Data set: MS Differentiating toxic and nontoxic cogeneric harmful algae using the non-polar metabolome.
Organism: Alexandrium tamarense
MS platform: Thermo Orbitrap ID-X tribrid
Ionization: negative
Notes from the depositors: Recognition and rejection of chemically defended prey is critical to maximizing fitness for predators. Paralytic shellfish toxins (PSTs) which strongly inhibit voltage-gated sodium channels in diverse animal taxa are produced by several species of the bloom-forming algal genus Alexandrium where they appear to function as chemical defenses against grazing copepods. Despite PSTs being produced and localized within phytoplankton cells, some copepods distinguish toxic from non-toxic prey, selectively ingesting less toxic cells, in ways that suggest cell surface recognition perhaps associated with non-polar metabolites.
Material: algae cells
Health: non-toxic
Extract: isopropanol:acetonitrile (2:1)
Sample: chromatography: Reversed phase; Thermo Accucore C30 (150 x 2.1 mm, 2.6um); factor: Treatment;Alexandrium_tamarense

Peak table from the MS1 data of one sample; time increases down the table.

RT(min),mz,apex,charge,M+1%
1.23,347.180,8.8e4,-,-
1.24,339.217,2.9e5,1,19
1.24,723.375,2.3e5,1,48
1.24,345.183,2.1e5,-,-
1.24,671.328,1.6e5,1,31
1.25,674.347,1.3e5,-,-
1.25,311.223,1.0e5,-,-
1.25,1391.686,9.4e4,1,57
1.26,195.811,2.8e5,-,-
1.26,552.319,2.3e5,1,39
1.26,249.150,1.7e5,-,-
1.26,736.340,1.3e5,-,-
1.28,834.331,1.5e5,-,-
1.28,711.327,8.8e4,-,-
1.29,787.325,1.7e5,-,-
1.29,293.140,1.1e5,-,-
1.29,551.255,8.5e4,-,-
1.29,429.250,8.2e4,-,-
1.30,759.216,3.1e5,1,52
1.30,353.233,1.6e5,-,-
1.30,525.327,8.9e4,-,-
1.31,201.802,2.5e5,-,-
1.31,160.842,2.4e5,-,-
1.31,971.505,2.2e5,1,56
1.31,939.499,1.4e5,1,55
1.31,518.968,1.4e5,-,-
1.32,787.337,5.1e5,1,45
1.32,833.328,3.2e5,-,-
1.32,1393.702,2.4e5,1,75
1.32,357.207,9.1e4,-,-
1.33,673.344,5.2e5,1,37
1.33,775.431,1.9e5,1,31
1.33,849.308,1.2e5,1,49
1.33,509.332,1.1e5,-,-
1.33,379.195,8.8e4,-,-
1.34,1115.705,3.8e5,-,-
1.34,509.276,2.7e5,-,-
1.34,554.333,2.6e5,1,36
1.35,492.319,1.2e5,-,-
1.35,721.395,8.7e4,1,52
1.36,1229.633,2.1e5,1,63
1.36,359.222,1.9e5,1,24
1.36,988.526,1.1e5,-,-
1.37,807.436,3.8e5,1,62
1.37,239.068,1.7e5,-,-
1.38,572.271,4.4e5,1,36
1.38,889.448,1.6e5,1,54
1.38,373.202,1.1e5,-,-
1.38,627.211,1.0e5,-,-
1.39,1013.455,1.4e5,1,71
1.39,543.282,1.4e5,-,-
1.39,667.264,1.2e5,-,-
1.39,477.164,1.0e5,-,-
1.39,422.140,9.8e4,-,-
1.39,767.401,8.7e4,-,-
1.40,493.227,1.8e5,-,-
1.41,833.403,4.8e5,1,53
1.41,279.164,1.4e5,-,-
1.41,255.823,1.3e5,-,-
1.41,475.167,1.2e5,-,-
1.41,1117.695,1.0e5,-,-
1.42,624.271,5.0e5,-,-
1.42,670.117,3.6e5,1,28
1.42,201.802,2.6e5,-,-
1.42,1081.718,2.3e5,1,55
1.42,510.280,2.2e5,-,-
1.42,162.839,2.0e5,-,-
1.42,160.842,1.9e5,-,-
1.42,153.868,1.6e5,-,-
1.42,674.111,1.4e5,-,-
1.42,819.457,1.2e5,1,53
1.42,589.143,1.2e5,-,-
1.42,321.814,1.2e5,-,-
1.42,193.816,1.0e5,-,-
1.42,1019.559,1.0e5,1,54
1.42,634.140,9.9e4,-,-
1.42,319.817,9.7e4,-,-
1.42,803.495,8.7e4,-,-
1.42,325.238,8.6e4,-,-
1.42,636.137,8.5e4,-,-
1.43,463.271,3.3e5,-,-
1.43,623.256,1.9e5,-,-
1.43,1055.536,1.5e5,1,48
1.43,413.182,9.9e4,-,-
1.43,829.387,8.3e4,-,-
1.43,671.200,8.2e4,-,-
1.43,412.112,8.1e4,-,-
1.44,479.266,4.8e5,1,33
1.44,1065.565,3.8e5,1,63
1.44,365.269,3.4e5,1,35
1.44,275.202,2.1e5,-,-
1.44,277.145,1.4e5,-,-
1.44,317.212,1.3e5,-,-
1.44,200.859,1.1e5,-,-
1.44,847.376,9.6e4,1,65
1.45,273.187,9.2e4,-,-
1.46,291.197,4.5e5,1,26
1.46,645.343,3.2e5,1,39
1.46,464.274,1.0e5,-,-
1.46,671.163,9.5e4,-,-
